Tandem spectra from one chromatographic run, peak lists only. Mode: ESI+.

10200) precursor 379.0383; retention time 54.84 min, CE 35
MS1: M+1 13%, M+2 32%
Major at m/z 310.0621 310.9729.

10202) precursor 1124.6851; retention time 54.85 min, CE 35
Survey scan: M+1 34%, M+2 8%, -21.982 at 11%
Minor at m/z 863.4685 994.5979 995.6528 1037.6000 1038.6663 1095.6450 1096.6270.
Moderate at m/z 1105.6326 1106.6230.
Major at m/z 1065.6448 1066.6398.

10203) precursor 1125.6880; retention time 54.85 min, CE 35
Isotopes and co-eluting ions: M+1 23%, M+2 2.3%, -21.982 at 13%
Minor at m/z 995.6711 996.6895 1038.6448 1039.7153 1096.6667.
Moderate at m/z 1066.1494 1106.6279 1107.6926.
Major at m/z 1066.7666 1067.6293.

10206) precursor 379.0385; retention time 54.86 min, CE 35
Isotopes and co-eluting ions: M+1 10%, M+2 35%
Major at m/z 309.9728 310.9693.

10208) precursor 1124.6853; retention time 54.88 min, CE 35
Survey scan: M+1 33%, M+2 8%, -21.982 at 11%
Minor at m/z 994.6106 995.5822 1038.6519 1096.6940 1105.6594.
Moderate at m/z 1106.6591.
Major at m/z 1065.6725 1066.6365.

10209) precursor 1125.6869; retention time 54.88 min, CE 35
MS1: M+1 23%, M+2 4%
Minor at m/z 995.6472 996.6150 1038.5579 1096.5959.
Moderate at m/z 1106.6460 1107.7211.
Major at m/z 1066.5879 1067.5994.

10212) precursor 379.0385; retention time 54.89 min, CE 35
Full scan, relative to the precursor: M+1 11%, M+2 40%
Major at m/z 310.0479 310.9727.

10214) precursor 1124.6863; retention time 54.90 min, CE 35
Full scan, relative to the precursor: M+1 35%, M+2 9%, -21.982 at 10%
Minor at m/z 994.5732 995.6649 1038.5989 1096.7402.
Moderate at m/z 1105.6570 1106.6591.
Major at m/z 1065.6799 1066.6514.

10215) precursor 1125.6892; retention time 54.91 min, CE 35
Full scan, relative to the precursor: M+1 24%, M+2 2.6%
Minor at m/z 995.8002 996.7368 1039.6454 1065.9707 1097.7844.
Moderate at m/z 1106.6991 1107.6907.
Major at m/z 1066.7650 1067.6907.

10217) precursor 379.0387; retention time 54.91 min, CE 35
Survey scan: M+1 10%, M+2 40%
Moderate at m/z 309.9305.
Major at m/z 310.9351.

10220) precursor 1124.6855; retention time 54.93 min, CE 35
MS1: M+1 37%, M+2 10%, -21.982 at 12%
Minor at m/z 994.6328 995.6162 1038.6554 1095.6104 1096.7522.
Moderate at m/z 1105.6567 1106.6992.
Major at m/z 1065.6992 1066.6346.

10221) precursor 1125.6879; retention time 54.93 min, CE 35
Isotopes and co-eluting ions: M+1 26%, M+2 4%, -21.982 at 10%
Minor at m/z 995.7426 996.6401 1038.8424 1039.6661 1096.5771 1097.6940.
Moderate at m/z 1066.1462 1106.6267 1107.6558.
Major at m/z 1066.9036 1067.7188.

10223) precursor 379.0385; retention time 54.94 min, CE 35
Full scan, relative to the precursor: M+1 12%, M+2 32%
Major at m/z 309.9743 310.9610.

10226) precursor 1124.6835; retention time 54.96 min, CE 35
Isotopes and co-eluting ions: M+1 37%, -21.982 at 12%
Minor at m/z 994.6261 995.6440 1037.7100 1095.6321 1096.6780.
Moderate at m/z 1105.6888 1106.6458.
Major at m/z 1065.7035 1066.6619.

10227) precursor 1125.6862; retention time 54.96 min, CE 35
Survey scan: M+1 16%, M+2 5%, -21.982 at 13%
Minor at m/z 995.6323 996.6228 1038.7097 1039.6980 1096.6211.
Moderate at m/z 1065.9879 1106.6401 1107.6384.
Major at m/z 1066.6908 1067.6462.

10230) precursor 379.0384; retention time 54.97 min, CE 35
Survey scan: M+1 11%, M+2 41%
Major at m/z 309.9904 310.9754.

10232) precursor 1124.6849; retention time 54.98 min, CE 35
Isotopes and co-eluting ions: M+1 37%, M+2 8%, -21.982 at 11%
Minor at m/z 994.5471 995.6904 1038.5905 1096.7065.
Moderate at m/z 1105.6348 1106.6930.
Major at m/z 1065.6335 1066.6038.

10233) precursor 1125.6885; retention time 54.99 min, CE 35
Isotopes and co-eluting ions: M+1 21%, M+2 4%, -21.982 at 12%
Minor at m/z 995.6636 996.6964 1038.6932 1096.7019.
Moderate at m/z 1106.6396 1107.6411.
Major at m/z 1066.6073 1067.6521.

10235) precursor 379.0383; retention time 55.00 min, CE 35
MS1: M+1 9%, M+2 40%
Major at m/z 310.1439 311.0001.

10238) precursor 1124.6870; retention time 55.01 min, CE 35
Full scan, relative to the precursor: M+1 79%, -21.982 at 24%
Minor at m/z 994.6118 995.6021 1038.5253 1095.6680 1096.5994.
Moderate at m/z 1105.6807 1106.6553.
Major at m/z 1065.6835 1066.6129.

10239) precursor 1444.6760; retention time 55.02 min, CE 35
Moderate at m/z 1315.7144 1426.0485.
Major at m/z 834.2358 948.5992 1345.1273 1347.5400.

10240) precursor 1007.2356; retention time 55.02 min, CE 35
Moderate at m/z 583.4384 736.3466 780.7886 799.7859 852.5699 988.3223 989.4949.
Major at m/z 813.5056 853.2825.

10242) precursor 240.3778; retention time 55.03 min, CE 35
Minor at m/z 138.1259 169.0006.
Moderate at m/z 166.1993 167.1905 168.1285 176.1063 205.1477 223.0942.
Major at m/z 202.0098 204.0239.

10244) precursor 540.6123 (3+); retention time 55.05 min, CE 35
Minor at m/z 427.4777 465.1738 484.2823 512.3342 626.3432 680.4698 809.6729 812.6644 872.7646 1010.7717 1038.9541.
Moderate at m/z 405.6434 483.0781 491.3866 497.3373 519.3331 522.2033 1194.8562.
Major at m/z 736.6536.

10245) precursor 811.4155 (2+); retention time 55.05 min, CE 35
Minor at m/z 308.2063 666.9626 723.6372 727.7570 788.9990 793.0692 794.0512 801.7948 994.4490 1065.4572 1066.5157 1221.6525 1222.6177.
Moderate at m/z 666.0902 679.8462 722.6491 737.5456 788.2060 1164.5414 1165.5682.
Major at m/z 680.4832 736.6632.

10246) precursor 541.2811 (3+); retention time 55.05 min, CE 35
Minor at m/z 497.9509 525.7469 680.1921 737.3777.
Moderate at m/z 491.4572 509.8596.
Major at m/z 736.7208.

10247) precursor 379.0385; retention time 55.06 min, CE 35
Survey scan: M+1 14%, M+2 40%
Major at m/z 309.9972 310.9615.

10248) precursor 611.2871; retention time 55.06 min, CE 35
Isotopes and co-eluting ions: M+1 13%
Minor at m/z 196.1521 236.2334 237.2952 365.2437 368.2827 369.2775 435.3981 436.2485 579.2922 593.2680.
Moderate at m/z 195.1272 366.2751 399.2867 437.1857 450.1892.
Major at m/z 397.3066 398.2986 448.2511 449.2299 578.2731.

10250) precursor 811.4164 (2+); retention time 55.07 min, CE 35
Minor at m/z 681.0104 727.8511 789.0699 793.1580 793.8859 802.1714 1065.4994 1066.4734 1166.6625 1221.5906 1222.7073.
Moderate at m/z 666.1818 722.6658 737.5457 788.1539 1164.5505 1165.5570.
Major at m/z 680.1582 736.7005.

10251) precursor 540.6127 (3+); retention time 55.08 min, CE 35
Moderate at m/z 232.3211 327.5358 366.2114 408.4872 427.1910 461.2873 494.5815 509.2799.
Major at m/z 240.1385 340.3608 449.4094 464.2823 495.9359 512.3293 513.3525 520.4003 522.7952 524.4932 532.1630 728.3059.

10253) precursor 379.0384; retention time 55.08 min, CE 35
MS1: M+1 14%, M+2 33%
Major at m/z 309.9901 310.9815.

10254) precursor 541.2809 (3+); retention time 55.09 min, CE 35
Minor at m/z 509.9673 680.2001.
Moderate at m/z 491.6797.
Major at m/z 736.9116.

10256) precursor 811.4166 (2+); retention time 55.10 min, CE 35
Minor at m/z 667.0652 727.7996 793.1612 794.0985 801.8478 1065.5381 1066.5586 1221.6261 1222.5825.
Moderate at m/z 666.1337 680.9409 722.7630 788.4556 1164.5195 1165.5549.
Major at m/z 680.1572 736.4169 737.0477.

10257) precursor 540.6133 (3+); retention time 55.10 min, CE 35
Minor at m/z 340.4531 424.4395 438.9474 453.7054 466.5803 474.8871 481.9597 491.2699 497.9167 506.1638 509.9764 663.4954 682.4006 871.2695.
Moderate at m/z 525.6248.
Major at m/z 736.3930.

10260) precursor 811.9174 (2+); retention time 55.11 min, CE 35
Minor at m/z 666.2157 667.0307 722.8292 723.5273 727.8168 728.5475 737.9003 789.1135 793.7902 802.3073 1065.5745 1066.5148 1164.6135 1166.6149 1222.5747.
Moderate at m/z 681.1080 788.3551 1165.6016.
Major at m/z 680.3079 736.9610.

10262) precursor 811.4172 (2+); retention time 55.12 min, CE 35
Minor at m/z 666.8749 723.5445 728.1698 788.9831 793.5442 794.2438 801.8943 995.5212 1065.4441 1066.4585 1166.5315 1221.6067 1222.5887.
Moderate at m/z 666.1895 680.9844 722.7858 737.4661 788.2505 1164.5454 1165.5303.
Major at m/z 680.1798 736.6597.

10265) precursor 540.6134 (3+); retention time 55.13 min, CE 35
Minor at m/z 426.3275 523.6374 680.1965 985.2969.
Moderate at m/z 256.1693 366.2157 397.2497 473.9432 508.4099 513.0698 514.6534 527.4024 1194.6354.
Major at m/z 482.1202 491.2833 505.8704 512.3185 519.8329 522.5021 736.3316 745.1991.

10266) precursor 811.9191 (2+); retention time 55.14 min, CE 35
Minor at m/z 666.9764 723.6109 728.1291 789.4229 793.6583 794.3883 995.4813 1065.4426 1066.5627 1164.5509 1166.6047 1221.7729 1222.6394.
Moderate at m/z 666.2253 681.0881 722.8394 788.5851 802.3154 1165.5869.
Major at m/z 680.3038 736.8120 737.6104.

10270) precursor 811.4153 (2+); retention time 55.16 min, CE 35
Minor at m/z 666.1104 666.9860 728.0854 738.0562 789.0104 793.6437 801.9879 995.5374 1065.4912 1066.4648 1164.5164 1166.5503 1221.6123 1222.6442.
Moderate at m/z 681.0446 722.7352 736.3264 788.2872 1165.5137.
Major at m/z 680.2362 736.9957.

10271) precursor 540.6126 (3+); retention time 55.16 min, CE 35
Moderate at m/z 231.8686 338.3134 371.2881 441.3542 512.3694 522.4323.
Major at m/z 319.3736 398.3086 407.5882 468.0090 505.7620 523.2707 679.8340 736.3769 1136.7871.

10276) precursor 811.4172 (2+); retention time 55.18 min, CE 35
Minor at m/z 679.5536 680.9426 723.4880 727.8344 793.2693 794.0968 801.7875 994.4326 1065.5262 1066.4810 1166.5276 1221.5308 1222.6366.
Moderate at m/z 666.1492 722.6435 737.4692 788.1890 1164.5059 1165.5564.
Major at m/z 680.2234 736.6274.

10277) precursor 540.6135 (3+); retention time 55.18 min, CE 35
Moderate at m/z 232.0845 354.2982 397.4694 399.2726 412.2551 420.3154.
Major at m/z 225.2139 425.4638 440.5518 497.3369 513.5339 523.2409.

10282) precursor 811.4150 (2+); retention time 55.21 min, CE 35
Minor at m/z 308.3202 665.8098 666.4169 727.9574 789.0652 793.1650 794.1085 802.2036 994.5175 1065.5427 1066.6036 1166.6309 1221.5476 1222.5184.
Moderate at m/z 679.8436 722.6572 737.3930 788.1307 1164.4961 1165.5620.
Major at m/z 680.4795 736.6317.

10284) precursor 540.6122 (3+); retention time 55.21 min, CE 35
Minor at m/z 277.0773 393.9213 490.9003 506.2061.
Moderate at m/z 278.1600 428.1402 493.4583 725.2292.
Major at m/z 299.5731 445.0562 466.9758 480.0807 489.2431 491.6691 519.8537 583.2324 671.5914 994.7759.

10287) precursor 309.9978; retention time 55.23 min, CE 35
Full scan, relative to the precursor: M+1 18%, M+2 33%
Minor at m/z 175.0061 176.9221 201.9828 208.2272 209.2035 211.1151 245.1805 247.2100.
Moderate at m/z 204.0421 244.0028.
Major at m/z 246.0404 267.9452 282.0789.

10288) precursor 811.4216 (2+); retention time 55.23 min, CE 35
Minor at m/z 665.7878 723.4063 727.7776 737.8524 787.7846 794.0916 801.7474 1065.4076 1066.5066 1166.5559 1221.5352 1222.5294.
Moderate at m/z 666.5411 680.9136 722.7111 788.4853 793.2676 1164.5500 1165.5354.
Major at m/z 680.1080 736.3550 737.0326.

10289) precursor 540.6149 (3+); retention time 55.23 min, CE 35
Minor at m/z 456.1298 625.2639 642.3732.
Moderate at m/z 232.3612 300.0378 309.1724 311.2566 380.8453 393.4807 396.5882 404.6341 451.7205 460.9305 468.3327 497.6855 522.3289 523.0244 624.4131 808.0789.
Major at m/z 398.4319 489.9368 736.4309.

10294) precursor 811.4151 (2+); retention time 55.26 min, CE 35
Minor at m/z 681.0495 789.0347 793.1754 793.9639 801.7270 994.4914 1065.5435 1066.5081 1165.5590 1166.5510 1221.6060 1222.6477.
Moderate at m/z 666.1348 722.6703 737.4337 788.1287 1164.5350.
Major at m/z 680.1365 736.6108.

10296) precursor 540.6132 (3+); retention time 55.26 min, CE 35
Minor at m/z 379.3815 462.3600 498.1938 523.3109 524.4498 572.2390 737.6487 877.2892.
Moderate at m/z 404.9711 491.3454 505.7307 510.0576 529.5281 664.3909.
Major at m/z 736.8002.

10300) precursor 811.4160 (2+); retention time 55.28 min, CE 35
Minor at m/z 667.0051 723.5331 727.8762 788.9759 793.6235 794.3181 801.9420 994.4244 1065.5204 1066.5061 1164.4678 1166.6333 1221.5865 1222.5291.
Moderate at m/z 666.1542 680.9412 722.7404 737.4290 788.2859 1165.5789.
Major at m/z 680.1505 736.6950.

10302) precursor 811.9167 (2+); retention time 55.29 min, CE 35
Minor at m/z 667.0154 723.6712 728.0624 793.2918 995.4623 1065.5510 1066.4962 1164.5135 1166.5786 1221.7488 1222.5818 1223.5259.
Moderate at m/z 666.2613 681.0156 722.8768 788.4875 794.0419 802.2470 1165.5430.
Major at m/z 680.2585 736.8454 737.5986.

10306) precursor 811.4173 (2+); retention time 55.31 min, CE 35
Minor at m/z 665.8364 666.5365 680.9929 727.7559 787.8089 793.1720 794.0773 801.7496 994.4398 1065.4825 1066.5559 1166.5918 1221.6047 1222.5537.
Moderate at m/z 722.6965 737.4466 788.4468 1164.4807 1165.5422.
Major at m/z 680.0944 736.6248.

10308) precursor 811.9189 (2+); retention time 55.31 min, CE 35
Minor at m/z 667.0424 723.7126 728.5809 794.5612 995.5044 1065.4749 1066.5225 1221.6222 1222.6168 1223.6450.
Moderate at m/z 666.3162 681.0154 722.9058 793.7102 802.2502 1164.5470 1165.6125 1166.5793.
Major at m/z 680.2773 736.7535 737.4837 788.6192.

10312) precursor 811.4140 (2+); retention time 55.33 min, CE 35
Minor at m/z 308.2128 666.8760 723.5165 727.8029 789.0062 793.6287 801.9047 995.4338 1065.5061 1066.5056 1166.6135 1221.5850 1222.5747.
Moderate at m/z 666.1823 680.8818 722.7371 788.3369 1164.5322 1165.5051.
Major at m/z 680.1432 736.6984 737.4754.

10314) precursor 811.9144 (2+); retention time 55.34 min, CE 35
Minor at m/z 665.9918 727.7022 728.5507 737.9351 793.7335 794.5755 802.2340 995.5334 1065.5347 1066.5775 1164.5378 1166.5466 1222.5977.
Moderate at m/z 666.6085 681.0230 723.0411 736.4437 788.2859 789.0861 1165.5851.
Major at m/z 680.2695 737.0545.

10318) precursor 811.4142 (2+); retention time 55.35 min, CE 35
Minor at m/z 723.4960 727.6533 728.3504 789.0190 793.1516 793.9464 802.1006 994.4353 1065.5052 1066.5659 1166.6067 1221.5548 1222.5486.
Moderate at m/z 666.1040 680.9141 722.6707 788.2071 1164.5293 1165.5916.
Major at m/z 680.1511 736.3192 737.0082.

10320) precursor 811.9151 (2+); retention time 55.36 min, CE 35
Minor at m/z 665.9742 723.5146 728.1331 789.5320 794.5875 802.2742 995.4755 1065.6414 1066.5842 1164.4893 1166.5603 1221.7479 1222.6819.
Moderate at m/z 666.6232 681.0400 722.8786 788.5902 793.7775 1165.5455.
Major at m/z 680.2766 736.8407 737.5853.

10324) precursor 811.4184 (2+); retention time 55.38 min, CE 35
Minor at m/z 723.5532 727.6701 737.9963 789.2437 793.6330 801.6350 994.3955 995.4473 1065.5012 1066.4932 1166.6272 1221.5854 1222.5415.
Moderate at m/z 666.1453 680.9644 722.7122 737.3879 788.1801 1164.5649 1165.5742.
Major at m/z 680.1427 736.6176.

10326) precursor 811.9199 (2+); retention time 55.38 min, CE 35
Minor at m/z 666.2194 667.0451 723.5906 728.1630 793.6816 794.4775 802.2686 995.4689 1065.5234 1066.5271 1164.6293 1166.5708 1222.6268 1223.6516.
Moderate at m/z 681.0290 722.8376 737.9951 788.5850 1165.5922.
Major at m/z 680.2906 736.5523 737.1536.

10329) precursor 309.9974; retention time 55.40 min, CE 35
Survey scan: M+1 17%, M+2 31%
Minor at m/z 176.8765 202.0055 208.0999 209.0917 240.0950 245.0809 247.1351.
Moderate at m/z 203.9927.
Major at m/z 244.0842 246.0617 267.9086 281.9756.

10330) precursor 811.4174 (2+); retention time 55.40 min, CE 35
Minor at m/z 727.8444 793.6741 802.0167 995.5388 1066.5801 1067.6028 1166.5078 1221.5554 1223.6527.
Moderate at m/z 666.1855 680.9478 723.1097 788.4870 1164.6484 1165.5837 1222.5844.
Major at m/z 680.1536 736.6588 737.4089.

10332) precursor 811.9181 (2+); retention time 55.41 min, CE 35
Minor at m/z 666.2213 666.9976 723.6841 728.7433 789.4059 995.6169 1065.5317 1066.5667 1164.6028 1221.7092 1222.6230 1223.5604.
Moderate at m/z 681.0776 722.8569 793.9313 802.2874 1165.5408 1166.5562.
Major at m/z 680.2296 736.7327 737.5151 788.5010.

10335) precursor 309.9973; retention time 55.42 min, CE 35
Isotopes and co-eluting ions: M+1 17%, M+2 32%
Minor at m/z 177.0333 202.0880 208.1592 209.1182 240.0063 245.0665 247.1216.
Moderate at m/z 203.9384.
Major at m/z 244.0936 246.0635 267.9344 281.9836.

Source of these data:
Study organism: Brassica oleracea var. capitata
Mass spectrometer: LTQ-FT (Thermo Fisher Scientific)
Sample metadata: tissue: leaf; organism: Brassica oleracea var. capitata; cultivar: Hatukoi
Dataset: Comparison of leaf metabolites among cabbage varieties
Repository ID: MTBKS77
